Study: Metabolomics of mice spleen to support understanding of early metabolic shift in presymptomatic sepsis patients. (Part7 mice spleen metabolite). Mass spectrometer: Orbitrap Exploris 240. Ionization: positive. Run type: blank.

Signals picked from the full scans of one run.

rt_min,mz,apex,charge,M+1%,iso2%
0.22,256.263,2.1e4,-,-,-
0.22,141.091,1.8e4,-,-,-
0.23,173.029,2.5e5,-,-,-
0.23,417.840,1.5e5,-,-,-
0.23,139.965,3.6e4,-,-,-
0.23,177.993,3.1e4,-,-,-
0.23,190.988,3.0e4,-,-,-
0.23,416.844,2.8e4,-,-,-
0.23,267.896,2.7e4,-,-,-
0.23,109.101,2.6e4,-,-,-
0.23,77.965,2.5e4,-,-,-
0.23,355.288,1.9e4,-,-,-
0.24,157.018,8.6e4,-,-,-
0.24,131.951,3.5e4,-,-,-
0.24,404.862,1.5e4,-,-,-
0.25,175.026,2.3e4,-,-,-
0.25,269.211,1.8e4,-,-,-
0.25,111.117,1.5e4,-,-,-
0.27,158.118,2.1e4,-,-,-
0.28,429.824,1.1e5,-,-,-
0.28,227.201,1.7e4,-,-,-
0.29,97.966,9.0e4,-,-,-
0.29,158.017,8.4e4,-,-,-
0.29,216.086,3.6e4,-,-,-
0.29,171.033,3.3e4,-,-,-
0.29,384.828,2.0e4,-,-,-
0.29,267.885,1.8e4,-,-,-
0.30,431.819,4.3e5,1,20,20
0.30,430.823,8.1e4,-,-,-
0.30,435.814,2.9e4,-,-,-
0.30,133.086,2.6e4,-,-,-
0.30,89.079,1.7e4,-,-,-
0.30,280.961,1.6e4,-,-,-
0.30,391.284,1.5e4,-,-,-
0.31,161.010,6.2e4,-,-,-
0.31,448.846,3.7e4,-,-,-
0.31,95.086,3.0e4,-,-,-
0.31,271.909,2.8e4,-,-,-
0.31,136.076,2.2e4,-,-,-
0.31,102.971,1.7e4,-,-,-
0.31,323.916,1.7e4,-,-,-
0.31,188.129,1.5e4,-,-,-
0.32,115.095,2.1e4,-,-,-
0.32,212.113,1.8e4,-,-,-
0.34,399.804,4.3e4,-,-,-
0.34,85.048,2.0e4,-,-,-
0.34,133.966,1.9e4,-,-,-
0.35,137.970,8.4e4,-,-,-
0.35,177.127,1.5e4,-,-,-
0.36,258.901,9.1e4,-,-,-
0.36,159.030,1.5e4,-,-,-
0.37,130.032,1.9e4,-,-,-
0.37,129.102,1.7e4,-,-,-
0.37,146.982,1.6e4,-,-,-
0.37,386.822,1.6e4,-,-,-
0.37,76.076,1.5e4,-,-,-
0.38,163.112,2.0e4,-,-,-
0.38,172.141,1.8e4,-,-,-
0.38,99.055,1.7e4,-,-,-
0.40,103.050,2.4e4,-,-,-
0.40,97.101,1.8e4,-,-,-
0.40,115.075,1.6e4,-,-,-
0.41,400.800,2.0e5,1,18,-
0.42,114.066,6.8e4,-,-,-
0.42,257.917,3.8e4,-,-,-
0.42,450.846,3.1e4,-,-,-
0.42,123.117,1.7e4,-,-,-
0.43,102.055,4.5e4,-,-,-
0.43,100.039,2.0e4,-,-,-
0.43,217.100,1.9e4,-,-,-
0.43,499.806,1.6e4,-,-,-
0.44,158.029,7.8e4,-,-,-
0.44,204.089,2.1e4,-,-,-
0.44,275.222,1.7e4,-,-,-
0.45,398.805,5.2e4,-,-,-
0.45,132.102,4.0e4,-,-,-
0.45,479.853,3.8e4,-,-,-
0.45,102.972,2.3e4,-,-,-
0.45,240.891,1.7e4,-,-,-
0.45,365.790,1.6e4,-,-,-
0.47,295.892,5.1e4,-,-,-
0.47,117.055,1.6e4,-,-,-
0.47,202.180,1.5e4,-,-,-
0.48,420.810,3.0e4,-,-,-
0.49,148.977,2.0e5,-,-,-
0.49,481.853,1.8e4,-,-,-
0.49,187.008,1.6e4,-,-,-
0.49,115.039,1.6e4,-,-,-
0.49,213.185,1.5e4,-,-,-
0.49,187.144,1.5e4,-,-,-
0.50,464.825,4.9e4,-,-,-
0.51,460.830,7.6e4,-,-,-
0.53,135.969,3.6e5,-,-,-
0.53,402.799,3.0e4,-,-,-
0.54,480.836,1.1e5,-,-,-
0.54,260.878,2.4e4,-,-,-
0.55,243.123,1.8e4,-,-,-
0.55,461.812,1.5e4,-,-,-
0.56,418.811,1.1e5,1,21,-
0.56,172.008,2.7e4,-,-,-
0.56,472.731,2.2e4,-,-,-
0.58,505.830,4.4e4,-,-,-
0.58,201.123,1.9e4,-,-,-
0.58,265.253,1.6e4,-,-,-
0.58,115.075,1.5e4,-,-,-
0.59,445.798,3.5e4,-,-,-
0.59,174.989,1.7e4,-,-,-
0.59,481.837,1.6e4,-,-,-
0.61,462.825,2.9e5,1,18,-
0.61,482.835,6.3e4,-,-,-
0.61,416.816,2.7e4,-,-,-
0.61,478.840,2.6e4,-,-,-
0.61,112.039,1.9e4,-,-,-
0.61,263.876,1.6e4,-,-,-
0.62,172.992,2.0e5,-,-,-
0.62,461.830,4.8e4,-,-,-
0.62,417.814,1.7e4,-,-,-
0.62,108.044,1.5e4,-,-,-
0.63,262.892,1.5e4,-,-,-
0.65,154.982,4.9e4,-,-,-
0.65,422.804,3.6e4,-,-,-
0.65,102.972,2.5e4,-,-,-
0.65,465.806,2.2e4,-,-,-
0.66,136.062,2.3e4,-,-,-
0.66,267.232,1.6e4,-,-,-
0.71,150.112,1.7e4,-,-,-
0.72,118.966,1.5e5,-,-,-
0.72,102.972,2.6e4,-,-,-
0.72,272.258,1.8e4,-,-,-
0.73,133.974,3.1e4,-,-,-
0.73,521.721,1.9e4,-,-,-
0.75,171.996,2.1e4,-,-,-
0.75,173.992,1.6e4,-,-,-
0.76,142.165,1.7e4,-,-,-
0.77,297.242,1.7e4,-,-,-
0.78,463.808,6.6e4,-,-,-
0.81,267.885,1.8e4,-,-,-
0.83,470.812,5.7e4,-,-,-
0.83,170.997,2.1e4,-,-,-
0.83,408.787,1.7e4,-,-,-
0.83,486.829,1.5e4,-,-,-
0.84,175.096,1.9e4,-,-,-
0.87,125.071,2.1e4,-,-,-
0.87,81.053,1.7e4,-,-,-
0.87,366.798,1.5e4,-,-,-
0.88,124.039,2.4e4,-,-,-
0.89,279.884,1.6e4,-,-,-
0.91,266.873,2.7e4,-,-,-
0.92,203.223,1.0e5,-,-,-
0.92,253.216,2.1e4,-,-,-
0.93,104.951,2.0e4,-,-,-
0.93,127.039,1.8e4,-,-,-
0.93,483.817,1.5e4,-,-,-
0.94,484.828,1.1e5,-,-,-
0.94,88.968,2.6e4,-,-,-
0.94,284.884,1.8e4,-,-,-
0.94,517.778,1.5e4,-,-,-
0.95,381.800,4.3e4,-,-,-
0.95,184.073,2.0e4,-,-,-
0.95,316.797,1.5e4,-,-,-
0.97,160.181,2.7e4,-,-,-
0.98,294.908,3.0e4,-,-,-
1.02,248.901,1.9e5,-,-,-
1.02,102.970,1.1e5,-,-,-
1.02,130.965,9.1e4,-,-,-
1.02,230.890,4.9e4,-,-,-
1.02,116.986,4.7e4,-,-,-
1.02,120.957,4.6e4,-,-,-
1.02,266.912,3.6e4,-,-,-
1.02,266.887,3.2e4,-,-,-
1.02,446.853,3.0e4,-,-,-
1.02,376.820,2.7e4,-,-,-
1.02,166.988,2.7e4,-,-,-
1.02,394.831,2.4e4,-,-,-
1.02,247.917,2.3e4,-,-,-
1.02,347.817,1.7e4,-,-,-
1.05,265.875,2.2e4,-,-,-
1.05,306.894,1.8e4,-,-,-
1.08,314.850,5.6e4,-,-,-
1.08,189.073,4.7e4,-,-,-
1.08,115.037,4.4e4,-,-,-
1.08,236.072,2.6e4,-,-,-
1.09,460.780,2.4e4,-,-,-
1.09,386.780,2.3e4,-,-,-
1.10,135.969,4.2e5,1,3,-
1.12,144.998,4.6e4,-,-,-
1.12,271.871,3.6e4,-,-,-
1.12,253.860,3.2e4,-,-,-
1.12,326.269,2.0e4,-,-,-
1.13,144.013,2.7e4,-,-,-
1.13,354.769,2.0e4,-,-,-
1.14,402.799,1.6e4,-,-,-
1.16,463.827,4.6e4,-,-,-
1.16,439.785,2.3e4,-,-,-
1.16,130.981,1.8e4,-,-,-
1.16,486.831,1.7e4,-,-,-
1.16,417.828,1.5e4,-,-,-
1.18,388.825,1.5e4,-,-,-
1.19,107.974,5.0e4,-,-,-
1.19,176.000,2.3e4,-,-,-
